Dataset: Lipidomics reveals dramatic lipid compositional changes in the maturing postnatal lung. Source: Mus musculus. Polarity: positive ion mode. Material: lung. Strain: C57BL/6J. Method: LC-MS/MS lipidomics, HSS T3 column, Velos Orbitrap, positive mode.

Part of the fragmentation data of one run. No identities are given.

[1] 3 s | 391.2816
(113.067, 31); (141.106, 1); (148.936, 100)
(166.981, 21); (174.092, 1); (261.008, 23)
(279.054, 87); (279.715, 3); (317.801, 2)
(326.712, 1); (345.794, 1); (373.002, 2)

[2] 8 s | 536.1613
(149.044, 42); (167.054, 16); (221.083, 9)
(223.062, 9); (225.041, 3); (239.093, 6)
(281.049, 47); (283.029, 2); (297.079, 2)
(299.060, 100); (326.965, 2); (341.016, 5)
(344.974, 23); (355.068, 2); (359.026, 14)
(415.034, 37); (503.107, 3)

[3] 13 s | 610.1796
(149.044, 15); (167.054, 4); (221.083, 24)
(225.041, 3); (239.093, 17); (268.976, 1)
(281.049, 12); (285.008, 31); (299.060, 22)
(344.974, 6); (355.068, 100); (373.077, 1)
(400.982, 9); (415.035, 9); (418.992, 8)
(489.049, 2)

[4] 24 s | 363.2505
(83.036, 2); (85.069, 2); (99.106, 48)
(148.963, 23); (162.997, 5); (166.970, 2)
(205.050, 3); (217.270, 1); (219.099, 1)
(247.014, 100); (265.139, 10); (280.087, 5)
(291.267, 4); (295.857, 1); (300.116, 2)
(301.261, 3); (303.081, 4); (315.922, 1)
(319.288, 2); (321.835, 1); (327.267, 5)
(343.138, 8); (345.041, 26); (346.154, 14)
(346.759, 2)

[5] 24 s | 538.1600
(115.963, 4); (149.044, 91); (149.998, 4)
(150.042, 9); (151.041, 18); (167.054, 33)
(169.050, 7); (221.081, 10); (223.064, 5)
(225.044, 6); (227.039, 9); (239.095, 8)
(281.049, 36); (282.051, 16); (283.047, 43)
(299.060, 87); (300.060, 43); (301.057, 100)
(328.959, 6); (344.973, 17); (345.975, 13)
(346.178, 3); (346.972, 42); (361.025, 15)
(398.387, 5); (416.034, 5); (417.031, 24)
(515.836, 4)

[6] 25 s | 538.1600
(221.020, 1); (281.009, 8); (282.093, 3)
(283.021, 14); (298.020, 1); (299.102, 2)
(493.588, 2); (504.196, 3); (505.128, 31)
(520.154, 8); (521.095, 100); (522.169, 2)

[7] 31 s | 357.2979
(87.040, 6); (103.077, 6); (113.143, 21)
(115.004, 51); (133.008, 35); (170.903, 9)
(201.094, 6); (217.035, 6); (226.138, 5)
(227.085, 33); (230.138, 3); (235.036, 7)
(236.987, 3); (243.156, 7); (245.031, 100)
(245.870, 7); (255.136, 7); (263.311, 6)
(265.891, 4); (275.993, 4); (283.257, 3)
(284.182, 10); (295.127, 3); (296.839, 15)
(297.981, 5); (300.021, 3); (310.022, 4)
(312.277, 13); (313.068, 4); (315.953, 28)
(316.838, 25); (322.070, 10); (327.846, 7)
(338.900, 47); (339.954, 31); (340.761, 5)

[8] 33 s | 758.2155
(221.164, 3); (238.743, 3); (264.878, 3)
(267.125, 4); (281.081, 68); (299.101, 8)
(336.794, 3); (339.853, 1); (340.994, 30)
(355.078, 17); (414.999, 12); (429.131, 55)
(491.341, 2); (501.944, 4); (503.094, 100)
(518.092, 3); (617.641, 5); (633.207, 1)
(638.506, 3); (656.759, 4); (670.582, 2)
(696.292, 4); (738.904, 4); (739.919, 4)
(740.641, 2); (741.510, 2)

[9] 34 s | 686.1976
(207.984, 1); (221.085, 4); (229.070, 2)
(268.898, 1); (281.825, 1); (285.087, 1)
(286.987, 2); (297.173, 3); (341.009, 6)
(343.038, 10); (355.113, 28); (355.968, 4)
(357.057, 7); (360.023, 3); (360.900, 2)
(371.073, 10); (429.141, 36); (430.140, 18)
(431.057, 100); (432.076, 10); (445.267, 4)
(447.106, 6); (447.785, 1); (477.696, 2)
(491.087, 2); (505.315, 2); (564.989, 3)
(572.544, 1); (620.023, 2); (625.783, 2)
(641.627, 3); (649.871, 2); (651.542, 2)
(653.152, 5); (667.782, 2); (669.062, 16)

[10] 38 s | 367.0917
(109.071, 2); (115.150, 6); (117.093, 7)
(122.921, 2); (158.079, 3); (165.124, 8)
(175.095, 4); (202.203, 4); (218.166, 5)
(224.834, 9); (233.194, 9); (237.169, 9)
(255.227, 8); (275.256, 4); (276.758, 4)
(278.906, 4); (284.769, 3); (293.033, 14)
(307.070, 10); (308.873, 100); (319.843, 6)
(322.799, 8); (325.917, 8); (340.013, 59)
(348.745, 19); (349.425, 29); (350.286, 15)
(351.070, 6)

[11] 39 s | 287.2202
(88.096, 10); (124.093, 36); (128.931, 13)
(176.985, 75); (178.090, 12); (184.149, 8)
(186.972, 4); (204.977, 10); (225.024, 27)
(227.121, 10); (228.102, 2); (229.092, 22)
(238.131, 7); (241.125, 8); (243.156, 11)
(245.874, 19); (259.314, 2); (269.123, 100)
(270.074, 29); (270.916, 7)

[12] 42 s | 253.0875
(81.076, 10); (95.115, 8); (111.041, 2)
(113.033, 2); (120.967, 3); (123.045, 5)
(129.168, 3); (138.049, 11); (141.123, 7)
(147.097, 8); (154.135, 8); (155.967, 2)
(176.868, 4); (178.217, 3); (181.877, 1)
(193.195, 7); (195.016, 16); (196.131, 31)
(196.872, 8); (197.812, 3); (207.211, 7)
(209.188, 2); (211.105, 11); (217.092, 13)
(235.078, 100); (235.929, 17)

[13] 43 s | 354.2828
(81.078, 2); (103.021, 100); (119.080, 3)
(123.124, 2); (149.994, 2); (151.073, 2)
(168.084, 1); (169.216, 1); (171.961, 2)
(175.066, 69); (175.920, 2); (187.966, 1)
(190.160, 2); (200.069, 1); (211.103, 3)
(232.168, 1); (239.884, 1); (255.272, 2)
(266.952, 12); (279.909, 2); (282.903, 2)
(294.785, 1); (296.089, 2); (296.882, 6)
(305.837, 2); (309.024, 5); (310.014, 3)
(312.856, 11); (313.688, 6); (320.159, 3)
(335.229, 3); (337.144, 52); (346.847, 2)

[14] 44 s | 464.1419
(123.087, 3); (171.158, 1); (216.995, 2)
(267.263, 2); (274.188, 1); (283.164, 1)
(311.950, 1); (313.279, 4); (343.109, 1)
(343.915, 2); (360.796, 4); (368.187, 2)
(371.840, 4); (382.899, 8); (390.068, 2)
(390.945, 1); (401.212, 1); (403.031, 2)
(404.100, 4); (404.734, 2); (419.240, 36)
(420.145, 4); (421.258, 4); (422.786, 2)
(423.874, 2); (428.129, 6); (438.712, 2)
(446.024, 21); (447.153, 100); (447.953, 2)
(449.667, 1)

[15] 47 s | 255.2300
(98.999, 4); (109.095, 5); (115.106, 7)
(123.108, 5); (135.168, 1); (137.171, 5)
(143.066, 9); (149.095, 2); (176.948, 2)
(180.999, 4); (186.097, 4); (196.176, 8)
(209.107, 7); (211.154, 2); (212.140, 4)
(219.173, 51); (223.040, 4); (225.241, 2)
(226.197, 3); (228.154, 6); (237.230, 100)
(238.288, 11)

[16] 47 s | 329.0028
(98.984, 100); (105.944, 3); (112.845, 2)
(124.962, 2); (174.991, 24); (176.988, 12)
(187.111, 12); (269.188, 3); (270.884, 2)
(275.697, 2)

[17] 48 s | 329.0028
(82.978, 2); (113.126, 1); (155.063, 1)
(171.208, 3); (175.020, 9); (177.032, 5)
(187.080, 19); (190.158, 1); (209.115, 2)
(221.118, 2); (227.193, 1); (236.861, 1)
(244.126, 2); (251.117, 50); (252.066, 9)
(253.057, 100); (255.859, 1); (266.086, 5)
(267.124, 2); (269.137, 7); (270.269, 4)
(284.305, 7); (285.052, 4); (286.024, 5)
(287.001, 3); (288.280, 4); (293.210, 2)
(299.113, 3); (300.303, 1); (310.232, 1)
(311.174, 14); (312.090, 6)

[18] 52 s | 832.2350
(220.978, 5); (266.983, 6); (281.151, 16)
(341.327, 4); (355.043, 100); (363.123, 1)
(414.876, 3); (429.152, 7); (503.247, 8)
(577.197, 12); (671.031, 3); (690.088, 2)
(788.586, 7); (823.408, 8)

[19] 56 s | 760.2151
(221.043, 38); (224.918, 5); (225.979, 15)
(248.998, 20); (265.052, 4); (280.955, 100)
(282.123, 64); (283.019, 31); (295.259, 5)
(300.881, 24); (341.163, 25); (355.134, 51)
(357.037, 35); (371.147, 53); (414.946, 8)
(429.057, 100); (430.219, 38); (431.207, 24)
(447.818, 23); (465.213, 16); (503.108, 27)
(504.090, 83); (505.100, 91); (664.360, 17)
(684.297, 20); (693.847, 12); (716.801, 21)
(718.648, 13); (742.259, 55); (743.289, 39)

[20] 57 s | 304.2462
(121.113, 16); (140.144, 24); (174.947, 9)
(183.101, 16); (205.043, 9); (215.993, 5)
(219.100, 4); (230.170, 16); (241.082, 37)
(246.051, 12); (247.023, 11); (248.281, 8)
(260.110, 7); (261.329, 19); (261.956, 29)
(262.940, 18); (277.022, 33); (285.881, 25)
(287.117, 100)

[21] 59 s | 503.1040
(221.034, 20); (226.091, 9); (280.984, 100)
(299.056, 16); (341.086, 5); (410.961, 8)
(415.036, 43); (418.871, 4); (421.099, 12)
(443.460, 31); (444.064, 9); (458.297, 10)
(462.515, 12); (466.919, 8); (474.275, 23)
(484.884, 79); (485.681, 6); (486.528, 37)
(494.723, 19)

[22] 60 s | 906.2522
(264.969, 2); (266.958, 10); (268.990, 2)
(281.112, 3); (341.006, 20); (341.876, 2)
(355.072, 44); (429.105, 100); (503.267, 25)
(691.490, 4); (824.715, 4); (888.777, 10)

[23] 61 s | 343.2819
(101.085, 31); (110.876, 7); (113.001, 13)
(119.025, 48); (122.994, 7); (153.155, 21)
(155.039, 3); (173.180, 13); (222.030, 7)
(225.106, 16); (229.005, 20); (231.173, 54)
(236.220, 14); (240.116, 100); (241.122, 19)
(243.117, 76); (247.277, 25); (261.137, 11)
(269.134, 9); (282.784, 38); (285.132, 7)
(286.997, 31); (296.871, 13); (298.117, 34)
(299.016, 27); (301.086, 12); (301.788, 9)
(302.816, 19); (308.119, 12); (323.855, 16)
(325.076, 52); (327.133, 15)

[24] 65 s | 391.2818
(113.058, 33); (149.005, 86); (167.041, 22)
(260.951, 21); (275.126, 1); (279.093, 100)
(279.827, 2); (329.906, 1); (330.811, 2)
(348.039, 2); (364.898, 1); (371.163, 2)
(373.230, 1)

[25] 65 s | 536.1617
(149.044, 42); (167.054, 17); (221.083, 9)
(223.062, 9); (225.042, 3); (239.093, 6)
(281.049, 49); (283.029, 1); (297.080, 1)
(299.060, 100); (326.964, 3); (341.016, 6)
(344.974, 23); (355.068, 2); (359.026, 17)
(415.034, 40); (503.103, 2)

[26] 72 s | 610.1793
(147.895, 1); (149.044, 16); (167.054, 5)
(221.083, 24); (225.042, 3); (239.093, 16)
(266.997, 1); (268.975, 1); (281.049, 12)
(285.008, 35); (299.060, 24); (326.961, 1)
(339.038, 1); (344.974, 5); (355.068, 100)
(373.077, 2); (400.982, 8); (415.035, 10)
(418.992, 10); (489.054, 2)

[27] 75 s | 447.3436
(127.102, 3); (141.176, 66); (148.922, 13)
(167.058, 2); (283.272, 4); (289.064, 100)
(289.782, 3); (293.271, 2); (301.988, 2)
(307.234, 43); (307.975, 3); (325.943, 2)
(338.287, 2); (342.982, 5); (370.716, 4)
(384.117, 3); (386.774, 2); (389.225, 1)
(402.057, 6); (402.818, 3); (403.949, 2)
(405.806, 3); (416.954, 2); (427.130, 6)
(429.086, 7); (431.027, 84); (432.021, 16)

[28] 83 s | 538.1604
(107.043, 3); (149.044, 62); (150.043, 7)
(151.041, 16); (167.054, 29); (169.051, 5)
(221.083, 7); (222.086, 3); (222.098, 3)
(223.066, 10); (225.040, 3); (225.058, 4)
(239.093, 5); (281.049, 40); (282.051, 16)
(283.047, 42); (299.060, 82); (300.060, 40)
(301.057, 100); (313.961, 4); (314.951, 3)
(343.014, 8); (343.315, 3); (344.974, 12)
(345.977, 5); (346.971, 28); (359.021, 6)
(360.024, 7); (361.023, 17); (386.465, 3)
(415.032, 9); (416.034, 8); (417.032, 66)
(454.310, 4); (471.875, 3)

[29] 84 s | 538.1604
(281.126, 9); (282.001, 4); (282.994, 14)
(299.163, 1); (477.914, 1); (505.075, 36)
(519.931, 7); (521.097, 100); (521.894, 2)

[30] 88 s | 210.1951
(113.103, 5); (138.053, 100); (139.050, 2)
(150.014, 2); (153.139, 14); (165.019, 2)
(168.068, 8); (182.112, 2); (192.231, 10)
(193.128, 5); (195.078, 3)

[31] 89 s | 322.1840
(98.133, 5); (100.854, 6); (124.093, 3)
(147.183, 5); (152.102, 4); (168.116, 3)
(178.911, 3); (181.091, 4); (191.072, 1)
(195.136, 4); (209.192, 5); (211.038, 11)
(211.999, 2); (213.055, 4); (228.150, 3)
(241.137, 2); (262.093, 10); (263.142, 1)
(264.000, 2); (274.214, 4); (277.099, 100)
(277.907, 3); (278.752, 5); (280.881, 12)
(281.737, 2); (298.816, 2); (304.138, 9)
(305.235, 9)

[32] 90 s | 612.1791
(94.911, 3); (112.903, 3); (149.044, 20)
(149.062, 3); (150.043, 4); (167.054, 10)
(200.245, 3); (221.083, 23); (222.086, 7)
(223.081, 6); (233.054, 3); (239.093, 19)
(241.090, 9); (272.887, 4); (281.049, 10)
(283.042, 5); (285.008, 33); (286.008, 12)
(287.006, 24); (299.059, 23); (300.064, 6)
(301.056, 16); (310.891, 4); (355.068, 66)
(356.068, 35); (357.066, 100); (401.985, 4)
(402.980, 10); (417.033, 8); (420.987, 6)
(451.729, 3); (469.548, 3); (582.808, 3)

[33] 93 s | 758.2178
(149.044, 52); (167.055, 19); (220.073, 8)
(221.082, 26); (225.041, 24); (226.960, 7)
(239.094, 26); (244.037, 7); (281.049, 45)
(285.006, 13); (299.060, 100); (300.711, 6)
(312.262, 7); (337.271, 6); (341.019, 17)
(344.974, 14); (355.068, 37); (359.027, 72)
(365.844, 7); (366.054, 6); (390.828, 5)
(415.033, 45); (429.320, 7); (729.547, 6)

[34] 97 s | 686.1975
(175.004, 3); (206.993, 3); (221.096, 3)
(222.009, 3); (253.150, 3); (280.944, 4)
(282.097, 4); (282.972, 2); (341.070, 7)
(342.056, 4); (343.068, 8); (355.141, 17)
(356.365, 12); (357.154, 13); (371.061, 9)
(372.233, 2); (429.083, 35); (430.055, 29)
(431.113, 100); (432.113, 2); (446.967, 3)
(491.113, 3); (526.462, 4); (551.988, 3)
(556.736, 5); (565.630, 5); (579.139, 4)
(604.944, 4); (625.671, 3); (627.014, 5)
(644.805, 4); (653.303, 5); (654.655, 2)
(667.324, 6); (668.748, 16)

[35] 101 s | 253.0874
(59.049, 7); (107.070, 3); (121.089, 2)
(124.150, 2); (124.992, 2); (138.109, 19)
(139.141, 11); (151.097, 4); (158.990, 4)
(161.010, 4); (165.121, 7); (176.998, 2)
(178.084, 1); (195.024, 7); (196.137, 26)
(197.176, 6); (207.145, 9); (209.996, 3)
(211.062, 16); (217.221, 15); (217.943, 2)
(221.206, 5); (235.215, 100); (236.207, 5)
(236.959, 2)

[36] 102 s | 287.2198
(111.047, 9); (143.185, 8); (151.081, 8)
(168.114, 8); (177.044, 100); (177.960, 20)
(185.163, 7); (195.923, 5); (213.139, 12)
(215.081, 7); (216.162, 12); (225.049, 18)
(227.117, 12); (230.214, 23); (242.245, 9)
(243.213, 16); (245.972, 14); (269.179, 71)

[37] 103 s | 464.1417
(180.048, 1); (210.098, 1); (215.067, 2)
(246.834, 1); (284.019, 1); (293.350, 3)
(364.999, 3); (383.321, 2); (389.790, 5)
(401.282, 3); (408.188, 2); (419.354, 27)
(420.307, 5); (420.919, 5); (422.111, 1)
(422.749, 3); (424.040, 2); (433.871, 1)
(446.988, 100); (447.911, 20); (448.660, 2)

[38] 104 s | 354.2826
(93.105, 2); (98.002, 6); (103.043, 84)
(109.032, 2); (137.029, 2); (162.135, 1)
(165.195, 6); (175.035, 100); (191.222, 5)
(192.126, 6); (197.994, 2); (211.024, 14)
(225.880, 1); (238.970, 3); (255.023, 6)
(266.072, 2); (266.952, 18); (268.889, 1)
(273.021, 3); (279.181, 6); (280.137, 5)
(294.099, 6); (294.844, 4); (296.951, 6)
(308.314, 7); (311.123, 2); (318.299, 6)
(320.342, 10); (324.318, 2); (337.274, 63)
(338.893, 2)

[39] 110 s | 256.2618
(88.043, 10); (100.074, 12); (141.151, 8)
(168.100, 3); (173.031, 8); (194.171, 22)
(195.241, 9); (196.241, 29); (198.164, 33)
(213.128, 25); (214.067, 64); (214.878, 8)
(221.171, 32); (238.076, 100); (239.017, 46)

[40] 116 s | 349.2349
(85.120, 53); (99.062, 10); (129.074, 3)
(149.033, 45); (163.085, 11); (171.088, 4)
(209.099, 5); (226.066, 5); (227.008, 3)
(231.193, 2); (233.093, 60); (237.061, 7)
(247.108, 100); (248.025, 3); (251.060, 6)
(273.084, 8); (286.723, 14); (288.812, 3)
(290.943, 8); (293.182, 11); (301.005, 9)
(303.363, 6); (304.824, 7); (305.987, 10)
(308.779, 12); (317.964, 3); (330.906, 54)
(331.919, 7)
